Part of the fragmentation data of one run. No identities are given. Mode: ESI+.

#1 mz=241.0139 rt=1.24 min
{[107.990, 9],[113.096, 9],[116.967, 7],[123.950, 9],[134.977, 10],[139.110, 8],[143.996, 9],[146.009, 10],[162.973, 100],[165.975, 10],[166.994, 6],[168.889, 8],[174.045, 8],[177.979, 7],[179.964, 6],[180.984, 34],[181.988, 6],[192.928, 8],[198.142, 11],[198.987, 9],[212.133, 8],[213.983, 7],[215.999, 6],[223.166, 6],[224.166, 6],[224.205, 6],[239.088, 9],[239.122, 7]}

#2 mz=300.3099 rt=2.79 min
{[102.011, 27],[127.074, 28],[132.945, 32],[133.060, 26],[137.058, 24],[140.150, 27],[145.122, 23],[162.975, 60],[173.129, 23],[179.014, 31],[180.985, 35],[181.013, 28],[207.198, 23],[211.047, 25],[218.084, 28],[219.108, 28],[220.939, 23],[222.013, 23],[232.089, 26],[239.186, 34],[240.989, 100],[241.988, 24],[249.847, 23],[257.246, 26],[275.259, 28],[276.961, 24],[282.248, 25],[283.206, 27]}

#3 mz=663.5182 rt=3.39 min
{[149.103, 5],[192.768, 4],[220.940, 5],[286.125, 4],[288.919, 3],[314.870, 5],[329.167, 3],[340.203, 4],[341.176, 4],[341.207, 44],[342.211, 14],[343.224, 100],[344.228, 17],[344.285, 6],[345.224, 5],[347.257, 4],[361.127, 4],[361.240, 3],[363.171, 4],[363.243, 4],[383.231, 4],[384.249, 4],[442.024, 4],[518.034, 5],[534.071, 4],[586.135, 4],[660.464, 4],[661.352, 5]}

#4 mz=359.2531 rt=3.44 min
{[105.069, 21],[121.059, 18],[140.105, 17],[144.004, 21],[145.102, 20],[160.093, 18],[161.062, 21],[162.974, 18],[166.088, 18],[171.079, 26],[177.088, 21],[198.128, 18],[227.015, 17],[237.170, 21],[241.161, 26],[241.193, 19],[279.946, 18],[282.154, 19],[288.920, 19],[296.966, 19],[297.147, 31],[301.952, 18],[321.297, 19],[325.172, 30],[339.193, 22],[340.201, 30],[356.393, 19],[357.200, 100]}

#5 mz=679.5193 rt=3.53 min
{[214.989, 5],[255.145, 6],[285.106, 5],[286.112, 6],[339.191, 5],[341.206, 6],[343.218, 12],[344.215, 5],[344.924, 5],[356.190, 6],[358.225, 5],[359.167, 6],[359.216, 100],[360.095, 7],[360.223, 38],[361.227, 8],[362.230, 8],[362.932, 6],[383.165, 7],[407.003, 5],[454.905, 6],[478.246, 6],[481.270, 7],[528.128, 5],[573.305, 6]}

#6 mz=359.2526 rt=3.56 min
{[137.062, 16],[155.090, 15],[158.968, 19],[195.009, 15],[197.138, 17],[207.207, 16],[238.867, 19],[239.141, 16],[241.158, 16],[261.143, 17],[283.198, 14],[289.237, 23],[297.141, 15],[300.209, 16],[300.916, 14],[308.173, 17],[309.082, 17],[311.069, 16],[313.217, 18],[319.225, 16],[323.212, 20],[331.217, 20],[333.157, 21],[339.183, 15],[340.200, 18],[343.242, 17],[357.158, 25],[357.201, 100]}

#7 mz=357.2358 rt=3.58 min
{[99.982, 52],[123.081, 56],[127.069, 46],[131.086, 69],[155.061, 45],[192.937, 48],[193.122, 77],[232.210, 49],[237.007, 61],[241.160, 45],[247.944, 66],[257.155, 43],[269.185, 75],[270.925, 72],[271.210, 57],[278.968, 67],[281.153, 61],[288.919, 53],[295.022, 46],[296.977, 45],[300.951, 43],[310.869, 46],[316.894, 48],[339.196, 44],[340.233, 45],[341.236, 51],[355.187, 86],[355.287, 100]}

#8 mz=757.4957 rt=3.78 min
{[157.012, 7],[196.092, 6],[201.108, 6],[229.121, 5],[291.138, 7],[333.048, 5],[335.099, 5],[341.215, 6],[343.201, 8],[343.225, 6],[344.403, 5],[345.246, 6],[359.208, 6],[401.239, 14],[434.289, 7],[437.134, 5],[437.193, 100],[438.196, 48],[439.203, 8],[442.199, 6],[502.884, 8],[508.850, 5],[567.109, 6],[574.759, 6],[622.588, 6],[690.717, 7],[691.795, 7],[712.208, 6]}

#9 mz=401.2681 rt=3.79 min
{[135.003, 21],[145.102, 26],[182.034, 22],[208.098, 30],[218.072, 19],[219.104, 19],[229.772, 22],[239.978, 17],[264.925, 16],[265.965, 17],[280.085, 15],[284.948, 16],[299.203, 18],[307.942, 27],[319.057, 18],[321.986, 17],[324.192, 16],[339.197, 67],[339.880, 15],[341.208, 16],[343.193, 16],[360.159, 18],[360.979, 18],[362.095, 19],[371.174, 17],[384.213, 19],[399.215, 100],[399.302, 27]}

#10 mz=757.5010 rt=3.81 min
{[174.944, 7],[262.924, 6],[296.939, 5],[341.205, 10],[342.990, 5],[359.208, 6],[382.188, 5],[431.172, 5],[431.916, 5],[437.194, 100],[437.890, 5],[438.198, 34],[439.197, 20],[440.201, 6],[441.300, 5],[443.145, 7],[452.227, 7],[468.832, 6],[490.185, 6],[545.135, 5],[548.784, 5],[583.454, 7],[616.995, 5],[645.863, 5],[663.750, 6],[697.858, 5],[712.053, 6],[755.372, 5]}

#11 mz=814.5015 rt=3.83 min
{[129.985, 5],[224.921, 6],[255.129, 5],[256.954, 5],[324.131, 5],[362.182, 7],[399.216, 16],[400.299, 6],[401.225, 8],[405.122, 5],[405.214, 5],[435.808, 5],[436.751, 5],[437.194, 100],[438.194, 19],[445.158, 5],[457.812, 5],[495.176, 5],[517.825, 5],[529.156, 7],[569.001, 6],[586.987, 5],[626.805, 6],[662.776, 6],[693.873, 8],[695.898, 5],[707.346, 5],[710.668, 5]}

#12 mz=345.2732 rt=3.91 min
{[117.065, 57],[157.103, 46],[159.122, 67],[160.115, 53],[161.096, 49],[161.139, 64],[179.097, 56],[199.114, 54],[211.148, 49],[217.939, 49],[222.136, 51],[223.149, 69],[237.095, 47],[247.132, 58],[259.171, 69],[265.197, 54],[266.199, 72],[272.064, 64],[273.941, 57],[282.915, 68],[283.204, 56],[284.024, 52],[288.948, 56],[291.039, 78],[322.885, 54],[327.197, 52],[343.063, 48],[343.226, 100]}

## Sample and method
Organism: Cyanobacteria
Mass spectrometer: maXis
Preparation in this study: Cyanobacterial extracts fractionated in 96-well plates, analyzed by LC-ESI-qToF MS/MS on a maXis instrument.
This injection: method: LC-ESI-qToF MS/MS, maXis
Title: Cyanobacteria
Repository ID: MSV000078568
